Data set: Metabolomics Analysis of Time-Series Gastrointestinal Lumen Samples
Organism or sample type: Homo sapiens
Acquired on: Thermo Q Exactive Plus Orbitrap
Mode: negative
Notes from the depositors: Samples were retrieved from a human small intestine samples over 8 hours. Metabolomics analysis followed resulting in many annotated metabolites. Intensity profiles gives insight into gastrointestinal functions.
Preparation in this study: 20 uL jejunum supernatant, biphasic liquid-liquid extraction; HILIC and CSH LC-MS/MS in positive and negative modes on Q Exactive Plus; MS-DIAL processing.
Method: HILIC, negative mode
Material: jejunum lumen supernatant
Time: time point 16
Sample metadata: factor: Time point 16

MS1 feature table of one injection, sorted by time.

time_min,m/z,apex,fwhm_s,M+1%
2.94,130.0493,4.0e5,4,-
2.94,259.0166,3.6e5,4,28
2.94,245.0114,3.0e5,4,22
2.94,490.3158,2.2e5,5,26
2.94,265.1469,2.0e5,6,15
2.94,297.1518,1.5e5,6,-
2.94,188.0914,1.5e5,5,-
2.94,300.1388,1.4e5,5,35
2.94,98.9375,1.4e5,73,-
2.94,245.0655,1.3e5,6,-
2.94,199.0598,1.3e5,6,-
2.94,353.0866,1.3e5,6,-
2.94,243.0139,1.2e5,3,-
2.94,173.9610,1.2e5,5,-
2.94,445.1884,1.1e5,5,-
2.94,102.9303,1.0e5,57,-
2.94,181.0491,8.5e4,7,-
2.94,341.0652,8.2e4,14,-
2.94,317.1130,8.0e4,7,-
2.94,186.0757,7.8e4,4,-
2.94,251.0547,7.7e4,8,-
2.94,237.0751,7.7e4,7,-
2.94,243.0763,7.5e4,5,-
2.95,251.0114,5.6e5,4,19
2.95,112.9839,4.9e5,14,-
2.95,266.0168,4.2e5,4,-
2.95,132.8662,3.9e5,5,-
2.95,183.0648,2.3e5,5,11
2.95,184.0600,1.9e5,5,-
2.95,221.0443,1.7e5,8,-
2.95,75.0071,1.4e5,12,-
2.95,211.0598,1.4e5,8,-
2.95,257.0656,1.3e5,8,-
2.95,553.1004,1.3e5,5,29
2.95,140.9844,1.3e5,37,-
2.95,145.0490,1.2e5,6,-
2.95,315.0863,1.2e5,9,-
2.95,209.0442,8.6e4,8,-
2.95,244.0035,8.4e4,5,-
2.95,199.0709,7.5e4,5,-
2.96,87.0071,1.4e5,9,-
2.96,255.1339,1.2e5,5,-
2.96,197.0553,9.2e4,4,-
2.96,196.0237,8.1e4,7,-
2.96,98.9052,7.8e4,7,-
2.96,68.9941,7.7e4,17,-
2.96,115.0132,7.6e4,5,-
2.96,229.0705,7.5e4,8,-
2.96,191.0547,5.0e5,8,-
2.96,269.6272,2.4e5,4,33
2.96,194.9954,1.8e5,6,-
2.96,117.0175,1.5e5,7,-
2.96,446.3260,9.2e4,5,40
2.96,195.0284,8.9e4,8,-
2.96,319.1285,8.7e4,9,-
2.96,185.0440,8.2e4,7,-
2.96,111.0072,7.8e4,7,-
2.97,325.1830,3.5e5,6,22
2.97,253.0706,2.2e5,7,15
2.97,117.9270,1.2e5,7,-
2.97,266.5185,9.9e4,4,-
2.97,243.0500,8.2e4,7,-
2.97,208.0602,5.7e5,5,11
2.97,263.0220,3.9e5,6,10
2.98,254.0660,5.3e5,6,13
2.98,101.9321,3.4e5,66,-
2.98,165.0177,2.9e5,10,9
2.98,215.0548,2.4e5,5,-
2.98,225.0392,1.8e5,9,-
2.98,446.2895,1.6e5,6,29
2.98,138.0180,1.3e5,35,-
2.98,182.0444,1.1e5,23,-
2.98,192.0651,9.3e4,8,-
2.98,111.0053,9.1e4,5,-
2.99,204.0652,2.0e5,6,12
2.99,232.9302,1.5e5,14,-
2.99,220.0602,1.2e5,9,-
2.99,189.0562,1.1e5,4,-
2.99,99.9241,8.7e4,111,-
2.99,84.0075,2.4e5,20,-
3.01,144.9218,6.2e5,4,-
3.01,225.0756,4.1e5,9,12
3.01,255.0863,8.0e4,15,-
3.01,164.9848,2.7e5,7,-
3.01,134.8930,2.7e5,21,-
3.01,276.1109,1.4e5,5,-
3.01,221.9016,1.0e5,43,-
3.02,154.0130,1.4e5,12,-
3.03,160.9339,2.6e5,23,-
3.04,132.8662,3.7e5,1,-
3.04,241.1182,2.0e5,6,12
3.05,144.9218,6.1e5,3,-
3.05,186.0393,5.9e5,5,8
3.06,169.8324,3.3e5,76,-
3.06,89.0228,3.3e5,3,-
3.06,125.0421,1.3e5,5,-
3.06,540.2619,9.5e4,12,-
3.07,171.8300,1.6e5,50,-
3.07,207.0497,9.7e4,6,-
3.07,133.9901,1.3e5,6,-
3.08,167.8352,2.8e5,89,-
3.08,187.0597,1.1e5,10,-
3.08,132.8662,3.3e5,1,-
3.08,135.0089,7.9e4,24,-
3.09,134.0595,1.3e5,2,-
3.10,105.0155,8.0e4,6,-
3.10,157.0126,7.5e4,6,-
3.10,112.9839,4.1e5,2,-
3.10,89.0228,3.1e5,4,-
3.10,161.0439,1.9e5,7,-
3.11,132.8662,3.4e5,2,-
3.11,236.0916,1.1e5,9,14
3.12,568.2931,3.3e5,8,-
3.12,103.0384,1.7e5,3,-
3.12,144.9218,5.7e5,1,-
3.12,134.0594,1.7e5,1,-
3.13,246.0372,1.0e5,8,-
3.13,116.9268,2.9e5,2,-
3.13,222.0566,9.4e4,6,-
3.14,134.0595,1.6e5,3,11
3.15,144.9218,5.7e5,3,-
3.15,112.9839,4.0e5,4,-
3.15,169.0491,1.8e5,7,9
3.15,213.0391,1.0e5,6,-
3.15,144.0650,9.2e4,9,-
3.15,132.8662,3.6e5,2,-
3.15,181.0603,1.9e5,6,-
3.15,89.0035,8.5e4,49,-
3.15,356.0432,1.6e5,7,-
3.15,569.2962,1.2e5,10,20
3.15,170.0443,8.8e4,6,-
3.15,349.0917,8.4e4,18,31
3.15,196.0601,8.2e4,6,-
3.15,236.0084,8.1e4,7,-
3.17,138.0180,9.3e4,33,-
3.17,188.0913,1.7e5,6,-
3.18,116.9269,2.9e5,2,-
3.19,84.0075,2.0e5,13,-
3.19,144.9218,5.6e5,2,-
3.22,103.0384,1.9e5,14,-
3.22,112.9839,4.1e5,4,-
3.22,116.9192,1.3e5,41,-
3.23,144.9218,5.7e5,3,-
3.23,200.0550,7.5e4,17,-
3.24,190.0529,5.1e5,6,-
3.24,132.8662,3.3e5,4,-
3.26,319.1286,8.7e4,10,-
3.26,89.0228,3.3e5,14,-
3.26,116.9269,2.9e5,4,-
3.27,227.0550,8.5e4,15,12
3.27,153.0177,8.3e4,8,-
3.27,230.9957,3.3e5,6,-
3.27,241.1182,1.4e5,6,16
3.28,471.2405,1.9e5,8,-
3.28,136.9898,7.4e4,6,-
3.29,144.9218,5.6e5,3,-
3.29,183.0648,2.4e5,6,10
3.30,132.8662,2.9e5,3,-
3.31,153.0401,1.3e5,1,-
3.32,65.0129,2.7e5,18,-
3.33,132.8662,3.0e5,4,-
3.33,273.0718,1.8e5,6,11
3.33,263.0430,1.4e5,6,11
3.33,112.9840,3.9e5,4,-
3.33,227.0661,1.6e5,6,-
3.33,194.0445,8.3e4,8,17
3.34,116.9269,2.9e5,2,-
3.34,145.0126,2.2e5,1,-
3.35,153.0402,4.4e5,2,-
3.35,112.9840,3.8e5,2,-
3.35,233.0655,1.8e5,8,11
3.36,240.1382,1.8e5,6,12
3.36,110.0343,1.1e5,2,-
3.37,153.0402,4.9e5,1,-
3.37,84.0075,1.6e5,3,-
3.38,258.0193,1.7e5,13,-
3.38,110.0343,1.2e5,5,-
3.38,101.9321,2.3e5,2,-
3.38,197.0434,1.4e5,7,-
3.38,254.0052,8.1e4,9,-
3.39,153.0402,5.1e5,4,7
3.39,84.0075,1.6e5,1,-
3.41,144.9218,5.5e5,1,-
3.41,101.9321,2.3e5,1,-
3.42,89.0228,3.2e5,6,-
3.43,144.9218,5.6e5,4,-
3.43,152.0337,4.3e5,6,-
3.43,112.9840,3.9e5,5,-
3.43,61.9868,3.9e5,2,-
3.44,132.8662,3.0e5,4,-
3.45,65.0129,2.4e5,3,-
3.45,84.0075,1.8e5,4,-
3.46,129.0177,1.5e5,3,-
3.46,143.0332,9.4e4,9,-
3.46,213.0158,8.4e4,6,-
3.47,170.0443,1.5e5,7,-
3.47,112.9840,3.9e5,4,-
3.48,129.0177,1.7e5,5,6
3.49,116.9269,3.0e5,2,-
3.50,132.8662,2.9e5,3,-
3.50,317.1130,2.0e5,9,-
3.50,188.0914,1.5e5,7,-
3.50,223.0599,9.5e4,10,-
3.50,293.0657,7.7e4,16,27
3.50,65.0129,2.2e5,4,-
3.51,116.9269,3.2e5,4,-
3.52,462.3211,7.9e4,10,-
3.52,101.9321,2.6e5,25,-
3.52,211.0599,1.4e5,12,-
3.53,173.0440,1.4e5,6,-
3.53,299.0527,4.4e5,6,12
3.54,89.0228,3.6e5,12,-
3.54,253.0013,1.7e5,7,-
3.55,84.0075,1.9e5,2,-
3.55,277.0918,1.2e5,6,-
3.55,340.0873,1.0e5,6,12
3.55,217.0163,8.6e4,7,7
3.56,144.9218,5.8e5,5,-
3.56,132.8662,2.8e5,4,-
3.56,116.9269,3.0e5,4,-
3.56,134.8930,1.9e5,12,-
3.56,218.1021,3.2e5,6,12
3.57,213.0391,8.2e4,7,-
3.58,144.9218,5.6e5,3,-
3.58,132.8662,2.8e5,3,-
3.59,129.0177,7.5e4,72,-
3.61,236.0917,1.2e5,9,16
3.61,144.9218,5.7e5,2,-
3.62,253.0918,4.0e5,5,10
3.62,516.3063,1.9e5,13,-
3.62,257.0656,1.8e5,8,14
3.62,243.0629,8.8e4,5,-
3.64,84.0075,1.8e5,6,-
3.65,243.1339,2.1e5,8,-
3.66,65.0129,3.5e5,11,4
3.68,85.0027,7.7e4,1,-
3.68,144.9218,5.2e5,2,-
3.68,183.0648,1.3e5,6,10
3.69,239.0546,8.2e4,8,-
3.69,112.9841,3.2e5,1,-
3.70,144.9218,5.2e5,2,-
3.70,116.9192,1.3e5,14,-
3.71,65.0129,2.9e5,5,-
3.71,133.0490,9.4e4,1,-
3.71,514.2765,9.4e4,17,-
3.71,483.2695,8.1e4,18,-
3.72,84.0075,1.6e5,3,-
3.73,197.0442,2.7e5,8,-
3.74,144.9218,5.2e5,2,-
3.74,482.2661,2.4e5,19,-
3.74,465.3204,1.6e5,8,-
3.74,159.0647,1.2e5,5,-
3.74,153.8670,9.3e4,59,-
3.74,222.9905,2.5e5,9,-
3.75,173.0440,1.3e5,6,-
3.75,144.9218,5.2e5,1,-
3.77,133.0490,4.9e5,5,-
3.77,138.0180,8.2e4,13,-
3.77,116.9269,2.5e5,1,-
3.78,137.0340,2.0e5,3,8
3.78,144.9218,5.3e5,2,-
3.78,98.9375,9.7e4,5,-
3.79,132.8662,2.2e5,5,-
3.79,137.0340,2.1e5,4,8
3.81,61.9868,2.8e5,1,-
3.81,103.0384,9.9e4,6,-
3.81,132.8662,2.0e5,2,-
3.82,244.0815,1.3e5,11,-
3.82,484.2623,8.5e4,18,-
3.82,85.0027,8.3e4,3,-
3.82,111.5721,8.2e4,17,-
3.82,84.0075,1.8e5,3,-
3.83,84.0077,1.1e5,1,-
3.84,144.9218,5.2e5,2,-
3.85,509.2851,1.1e5,18,-
3.86,65.0129,2.4e5,7,-
3.86,132.8662,2.2e5,3,-
3.90,116.9192,1.3e5,2,-
3.90,140.0085,2.9e5,2,-
3.90,132.8662,2.2e5,2,-
3.91,103.0384,1.0e5,30,-
3.91,85.0027,8.9e4,4,-
3.91,351.1801,8.4e4,10,22
3.91,61.9868,2.9e5,1,-
3.92,132.8662,2.3e5,2,-
3.93,98.9375,1.0e5,8,-
3.93,89.0228,3.6e5,23,-
3.93,97.0027,1.3e5,3,-
3.93,269.0658,1.2e5,10,15
3.94,116.9269,2.9e5,2,-
3.94,138.0180,1.0e5,5,-
3.95,144.9218,5.8e5,6,-
3.96,236.0553,3.6e5,8,12
3.96,116.9269,2.8e5,2,-
3.96,116.9192,1.4e5,4,-
3.96,197.0666,1.3e5,50,14
3.96,140.0085,6.0e5,3,-
3.97,97.0027,1.6e5,6,-
3.98,168.0287,4.2e5,7,10
3.98,116.9269,3.1e5,2,-
3.98,101.9321,2.6e5,13,-
3.98,112.0136,9.5e4,8,-
3.98,183.0145,1.6e5,8,-
3.98,132.8662,2.2e5,3,-
3.98,253.0707,1.9e5,11,14
3.98,172.0349,1.3e5,8,-
3.99,134.8930,1.5e5,12,-
3.99,112.9840,4.2e5,2,-
4.00,198.0758,9.7e4,7,-
4.01,134.8930,1.5e5,2,-
4.01,116.9192,1.5e5,1,-
4.01,84.0075,1.4e5,4,-
4.01,144.9218,6.1e5,1,-
4.02,138.0180,9.1e4,5,-
4.02,85.0027,8.7e4,17,-
4.03,112.9840,4.6e5,2,-
4.04,132.8662,2.4e5,2,-
4.05,144.9218,6.1e5,2,-
4.05,117.0177,5.8e5,1,-
4.06,116.9192,1.5e5,22,-
4.06,99.9241,7.5e4,52,-
4.06,122.0231,7.5e4,9,-
4.06,239.0549,1.6e5,9,14
4.08,144.9218,6.0e5,2,-
4.10,65.0129,2.2e5,8,-
4.11,220.0601,1.6e5,8,-
4.11,155.0334,1.1e5,7,-
4.11,391.1750,7.9e4,8,27
4.11,112.9840,4.7e5,1,-
4.11,118.0210,1.2e5,5,-
4.11,138.0180,8.9e4,3,-
4.11,73.0279,1.4e5,3,-
4.12,99.0071,1.0e5,4,-
4.12,73.0279,1.5e5,1,-
4.14,144.9218,5.8e5,2,-
4.14,112.9840,4.6e5,2,3
4.14,274.0591,2.6e5,11,12
4.14,134.8930,1.9e5,24,-
4.14,99.0072,9.3e4,3,-
4.14,87.0072,8.2e4,33,-
4.14,297.1519,7.9e4,23,-
4.15,112.9840,4.6e5,3,3
4.15,101.9321,2.5e5,6,-
4.15,65.0129,2.3e5,3,-
4.17,303.0170,7.6e4,7,12
4.17,169.0491,2.4e5,7,-
4.17,309.0817,1.4e5,9,-
4.18,75.0072,8.8e4,35,-
4.18,84.0075,1.6e5,10,-
4.19,197.0303,9.3e4,6,-
4.19,65.0129,2.2e5,1,-
4.20,112.9840,4.4e5,1,-
4.20,144.9219,5.3e5,1,-
4.21,65.0129,2.5e5,1,3
4.22,144.9218,5.4e5,1,-
4.22,65.0129,1.8e5,1,-
4.24,144.9218,5.2e5,2,-
4.24,112.9840,4.5e5,3,-
4.25,116.9269,3.0e5,3,-
4.26,144.9218,5.0e5,1,-
4.26,240.0326,2.1e5,10,13
4.27,138.0180,9.8e4,18,-
4.29,65.0129,2.4e5,4,-
4.29,84.0075,1.6e5,7,-
4.30,144.9218,5.2e5,9,-
4.30,113.0228,1.5e5,2,-
4.30,185.0441,9.5e4,12,9
4.30,137.0228,8.7e4,45,-
4.30,215.0549,8.6e4,9,10
4.30,257.1285,8.4e4,10,16
4.30,301.1031,7.7e4,6,-
4.30,89.0228,5.8e5,7,-
4.30,131.0333,1.5e5,2,-
4.31,71.0122,1.5e5,2,-
4.32,65.0129,2.1e5,1,-
4.32,112.9840,4.4e5,4,-
4.33,71.0123,1.9e5,1,-
4.33,484.1268,1.6e5,7,23
4.34,61.9868,4.8e5,33,-
4.34,112.9840,4.6e5,1,-
4.34,255.1129,3.6e5,18,-
4.34,149.0440,3.3e5,3,6
4.34,113.0228,2.4e5,6,-
4.34,131.0334,2.1e5,2,7
4.34,101.9321,2.0e5,1,-
4.34,121.0279,8.8e4,59,-
4.34,185.0208,3.9e5,6,7
4.34,181.0492,8.6e4,21,-
4.35,71.0123,2.1e5,4,-
4.35,175.0405,9.6e4,6,-
4.35,85.0279,8.1e4,9,-
4.35,112.9840,4.4e5,5,-
4.35,131.0333,2.0e5,1,-
4.36,101.9321,2.1e5,3,-
4.36,211.0712,9.6e4,4,-
4.38,197.0442,2.3e5,7,12
4.38,65.0129,1.9e5,4,-
4.39,197.0303,2.2e5,5,8
4.40,84.0075,1.0e5,1,-
4.41,101.9321,2.0e5,2,-
